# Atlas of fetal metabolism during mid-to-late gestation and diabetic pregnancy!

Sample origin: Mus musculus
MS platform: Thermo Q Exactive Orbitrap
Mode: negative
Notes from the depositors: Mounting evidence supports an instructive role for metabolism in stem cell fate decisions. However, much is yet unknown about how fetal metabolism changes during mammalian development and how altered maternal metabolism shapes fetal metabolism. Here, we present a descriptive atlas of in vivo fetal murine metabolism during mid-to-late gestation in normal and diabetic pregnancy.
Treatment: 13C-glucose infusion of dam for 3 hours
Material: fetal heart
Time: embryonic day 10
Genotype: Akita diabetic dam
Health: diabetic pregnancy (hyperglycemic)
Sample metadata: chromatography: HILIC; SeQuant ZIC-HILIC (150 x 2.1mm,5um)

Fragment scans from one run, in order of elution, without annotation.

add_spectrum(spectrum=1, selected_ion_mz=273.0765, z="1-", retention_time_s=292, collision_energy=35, mz=[61.9871], intensity=[1000])

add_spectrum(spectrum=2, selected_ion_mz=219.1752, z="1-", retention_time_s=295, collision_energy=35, mz=[157.0763,219.1754], intensity=[6,1000])

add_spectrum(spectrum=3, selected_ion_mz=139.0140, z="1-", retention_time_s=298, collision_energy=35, mz=[67.0289,95.0239,95.0485], intensity=[74,1000,21])

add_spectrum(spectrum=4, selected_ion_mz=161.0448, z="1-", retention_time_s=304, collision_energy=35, mz=[56.9599,61.9871,66.0058,73.0280,96.9653,101.0231,109.0661,119.0242,119.0323,120.0653,135.9443], intensity=[116,744,131,167,370,259,129,1000,252,403,163])

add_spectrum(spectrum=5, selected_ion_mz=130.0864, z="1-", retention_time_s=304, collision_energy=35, mz=[86.0603,112.0394,130.0863], intensity=[6,6,1000])

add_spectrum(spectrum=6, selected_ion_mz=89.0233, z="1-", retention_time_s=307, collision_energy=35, mz=[53.9603,59.0127,72.9917,74.9895,75.9609], intensity=[108,582,181,1000,129])

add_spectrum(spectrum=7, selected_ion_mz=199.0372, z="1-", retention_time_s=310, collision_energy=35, mz=[58.9926,62.9629,68.9946,70.0286,80.9735,128.9958,146.9868,199.0372], intensity=[34,938,47,23,260,157,19,1000])

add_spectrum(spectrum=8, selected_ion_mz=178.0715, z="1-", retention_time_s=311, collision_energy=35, mz=[60.9919,116.0707], intensity=[1000,78])

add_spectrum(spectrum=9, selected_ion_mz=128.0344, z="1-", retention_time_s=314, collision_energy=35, mz=[82.0286,84.0442,92.0616,128.0343], intensity=[43,12,8,1000])

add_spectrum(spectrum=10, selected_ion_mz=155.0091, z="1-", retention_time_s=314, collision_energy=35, mz=[80.9642,84.0078,109.0397,111.0190,111.0453,136.9907,137.9821,155.0098], intensity=[22,44,33,1000,21,28,43,71])

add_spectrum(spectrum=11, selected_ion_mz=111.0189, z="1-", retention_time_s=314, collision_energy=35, mz=[51.4207,54.6146,56.5085,67.0290,68.0129,83.6160,95.8338,111.0189], intensity=[62,65,59,136,88,70,75,1000])

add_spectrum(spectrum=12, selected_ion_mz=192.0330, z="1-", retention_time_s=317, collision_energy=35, mz=[75.0076,105.0182,108.8847,112.0457], intensity=[1000,244,103,100])

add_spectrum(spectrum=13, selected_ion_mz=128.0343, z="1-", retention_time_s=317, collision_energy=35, mz=[58.0287,63.9111,69.0333,86.0599,112.0396], intensity=[201,192,245,1000,782])

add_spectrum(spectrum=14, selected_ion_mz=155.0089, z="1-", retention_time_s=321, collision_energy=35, mz=[55.9148,70.0287,90.9703,113.0346,113.0596], intensity=[117,147,191,214,1000])

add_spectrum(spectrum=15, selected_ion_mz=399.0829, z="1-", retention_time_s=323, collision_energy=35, mz=[62.9629,80.9734,199.0372], intensity=[139,25,1000])

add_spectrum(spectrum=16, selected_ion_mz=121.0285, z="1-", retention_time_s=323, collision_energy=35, mz=[71.0127,74.0329,80.0934,87.9033,93.0335,94.9919,108.0209,121.0285], intensity=[39,13,15,16,80,17,17,1000])

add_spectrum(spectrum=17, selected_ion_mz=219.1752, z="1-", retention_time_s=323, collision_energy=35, mz=[219.0788,219.1008,219.1409,219.1754,219.2123,219.2173,219.2591], intensity=[6,6,6,1000,7,9,14])

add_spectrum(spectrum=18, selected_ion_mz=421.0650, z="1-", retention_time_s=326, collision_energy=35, mz=[62.9629,80.9733,199.0372], intensity=[156,22,1000])

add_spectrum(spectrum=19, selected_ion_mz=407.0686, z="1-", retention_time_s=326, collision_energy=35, mz=[62.9629,80.9735,181.0262,199.0372,207.0251,225.0338,270.9951,279.1254,325.0871,343.0975,389.0579], intensity=[556,171,31,728,56,38,111,21,186,1000,181])

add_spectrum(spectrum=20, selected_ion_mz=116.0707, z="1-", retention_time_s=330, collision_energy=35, mz=[74.0235,98.0235,116.0707], intensity=[6,7,1000])

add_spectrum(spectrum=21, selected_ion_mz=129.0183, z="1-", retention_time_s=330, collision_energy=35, mz=[57.0334,58.9927,67.0177,68.9945,71.0127,83.0127,85.0283,129.0181], intensity=[334,1000,747,801,30,27,204,97])

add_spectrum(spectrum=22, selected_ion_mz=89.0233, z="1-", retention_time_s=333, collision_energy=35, mz=[52.9790,57.0428,59.0126,71.0126,89.0233], intensity=[6,6,44,35,1000])

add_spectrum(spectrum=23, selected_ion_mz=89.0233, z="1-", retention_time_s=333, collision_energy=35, mz=[59.0126,69.7656,74.9895], intensity=[332,103,1000])

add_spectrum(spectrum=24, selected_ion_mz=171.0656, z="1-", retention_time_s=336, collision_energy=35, mz=[58.0286,78.9582,83.0128,96.0083,96.9922,111.0080,111.0552,114.0181,120.9669,127.0505,129.0910,154.9469,154.9596,155.0458], intensity=[101,62,50,47,44,54,186,46,51,84,232,1000,132,176])

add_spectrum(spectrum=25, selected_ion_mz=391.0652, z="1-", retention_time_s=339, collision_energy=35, mz=[57.0334,62.9629,71.0126,85.0283,101.0233,129.0183,147.0289,191.0190,199.0372], intensity=[76,27,34,129,38,1000,20,144,132])

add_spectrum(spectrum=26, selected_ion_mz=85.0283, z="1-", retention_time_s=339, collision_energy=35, mz=[56.9550,69.8647,81.8000,81.8466], intensity=[756,727,833,1000])

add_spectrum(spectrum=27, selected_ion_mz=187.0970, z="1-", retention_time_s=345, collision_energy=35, mz=[97.0647,123.0808,125.0962,143.0704,143.1069,187.0967], intensity=[54,20,1000,33,24,350])

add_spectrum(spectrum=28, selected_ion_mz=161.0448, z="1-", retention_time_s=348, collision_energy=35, mz=[50.1301,61.6363,91.2436,96.9648,110.2193,117.0544], intensity=[356,390,886,1000,372,836])

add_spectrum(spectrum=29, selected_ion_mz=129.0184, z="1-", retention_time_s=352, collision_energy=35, mz=[85.0648,87.0444,88.0393,123.0414], intensity=[363,717,1000,175])

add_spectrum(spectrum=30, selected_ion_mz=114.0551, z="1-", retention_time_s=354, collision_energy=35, mz=[66.0336,86.0236,112.0392,114.0550], intensity=[14,10,6,1000])
